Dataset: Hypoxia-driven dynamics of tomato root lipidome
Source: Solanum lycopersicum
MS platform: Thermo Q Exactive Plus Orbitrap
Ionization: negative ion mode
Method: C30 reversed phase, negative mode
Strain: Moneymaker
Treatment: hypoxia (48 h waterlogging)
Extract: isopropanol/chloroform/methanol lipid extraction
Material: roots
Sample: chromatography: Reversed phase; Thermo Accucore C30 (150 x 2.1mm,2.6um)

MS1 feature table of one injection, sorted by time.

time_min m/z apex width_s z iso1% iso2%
6.71 635.417 6.6e4 16 - - -
6.71 280.899 6.1e4 19 - - -
6.74 112.945 1.6e5 38 - - -
6.74 112.980 1.4e5 43 - - -
6.74 468.144 8.8e4 19 - - -
6.74 502.318 8.4e4 16 - - -
6.74 112.990 7.1e4 24 - - -
6.74 158.983 6.9e4 37 - - -
6.76 130.928 3.1e5 30 - - -
6.76 398.162 1.2e5 18 1 23 -
6.76 144.959 8.7e4 25 - - -
6.76 471.312 6.3e4 11 - - -
6.79 485.349 2.0e5 23 - - -
6.79 159.038 1.4e5 22 - - -
6.79 657.158 7.9e4 18 - - -
6.79 294.951 6.6e4 21 - - -
6.79 367.286 6.2e4 25 - - -
6.79 525.004 5.7e4 21 - - -
6.82 243.052 4.7e5 8 1 12 -
6.82 514.133 3.3e5 18 1 39 11
6.82 255.233 3.2e5 18 1 16 -
6.82 301.239 2.4e5 16 - - -
6.82 248.960 1.8e5 19 - - -
6.82 383.259 1.5e5 21 - - -
6.82 112.980 1.4e5 16 - - -
6.82 353.164 1.3e5 18 - - -
6.82 610.391 1.3e5 14 1 42 -
6.82 261.914 1.1e5 38 - - -
6.82 656.161 9.9e4 18 - - -
6.82 371.153 8.3e4 11 - - -
6.82 390.128 7.8e4 16 - - -
6.82 410.843 5.9e4 14 - - -
6.82 307.905 5.4e4 14 - - -
6.84 146.922 3.8e5 218 - - -
6.84 384.161 9.4e4 19 1 27 -
6.84 643.179 7.8e4 22 1 54 -
6.84 176.912 7.0e4 32 - - -
6.84 313.079 6.1e4 18 - - -
6.87 249.978 1.3e5 352 - - -
6.87 112.998 5.5e4 12 - - -
6.89 115.915 1.2e5 23 - - -
6.97 117.918 5.1e5 24 - - -
6.97 193.038 7.1e4 124 - - -
7.00 116.931 6.3e4 57 - - -
7.01 116.931 5.8e4 23 - - -
7.03 410.177 8.9e4 16 1 28 -
7.06 499.364 5.4e5 24 1 31 -
7.06 424.177 5.8e4 18 - - -
7.08 117.918 5.5e5 15 - - -
7.08 281.249 1.9e5 16 1 17 -
7.08 596.394 1.9e5 21 1 31 -
7.08 540.149 1.5e5 16 - - -
7.08 327.254 1.3e5 16 - - -
7.08 112.980 1.2e5 32 - - -
7.08 116.924 8.0e4 24 - - -
7.08 193.931 6.9e4 11 - - -
7.11 597.189 6.3e4 40 - - -
7.11 397.169 5.2e4 9 - - -
7.14 551.199 5.2e4 37 - - -
7.16 755.460 6.2e4 5 - - -
7.19 115.916 1.4e5 30 - - -
7.22 100.925 4.7e5 42 - - -
7.22 781.475 9.5e4 21 - - -
7.22 244.849 8.3e4 19 - - -
7.22 782.478 7.8e4 18 - - -
7.24 301.904 7.4e4 21 - - -
7.24 116.932 6.8e4 20 - - -
7.27 144.978 7.8e4 34 - - -
7.27 119.931 6.1e4 22 - - -
7.27 305.897 6.0e4 14 - - -
7.27 112.998 5.5e4 24 - - -
7.30 214.909 6.2e4 104 - - -
7.32 179.892 7.2e4 21 - - -
7.32 163.896 7.1e4 20 - - -
7.32 335.912 5.3e4 17 - - -
7.35 508.341 5.4e5 13 1 28 -
7.35 257.909 1.7e5 28 - - -
7.35 148.938 1.1e5 122 - - -
7.35 144.916 8.0e4 40 - - -
7.37 213.910 2.1e5 143 1 14 -
7.37 213.918 8.3e4 19 - - -
7.37 856.535 7.4e4 20 1 53 -
7.37 433.332 7.0e4 9 - - -
7.40 116.886 6.6e4 60 - - -
7.45 127.039 1.1e5 35 - - -
7.45 627.412 8.3e4 19 1 39 -
7.48 115.959 1.2e5 17 - - -
7.48 159.039 1.2e5 19 - - -
7.48 525.379 7.5e4 11 - - -
7.48 144.980 7.5e4 25 - - -
7.48 921.490 5.2e4 16 1 79 -
7.51 248.960 8.6e4 17 - - -
7.56 130.928 3.3e5 84 - - -
7.59 465.305 1.5e5 9 1 30 -
7.59 116.931 7.3e4 49 - - -
7.59 144.867 6.2e4 22 - - -
7.61 414.172 5.5e5 16 1 24 -
7.61 112.945 1.4e5 54 - - -
7.61 158.910 1.0e5 19 - - -
7.63 117.918 5.8e5 43 - - -
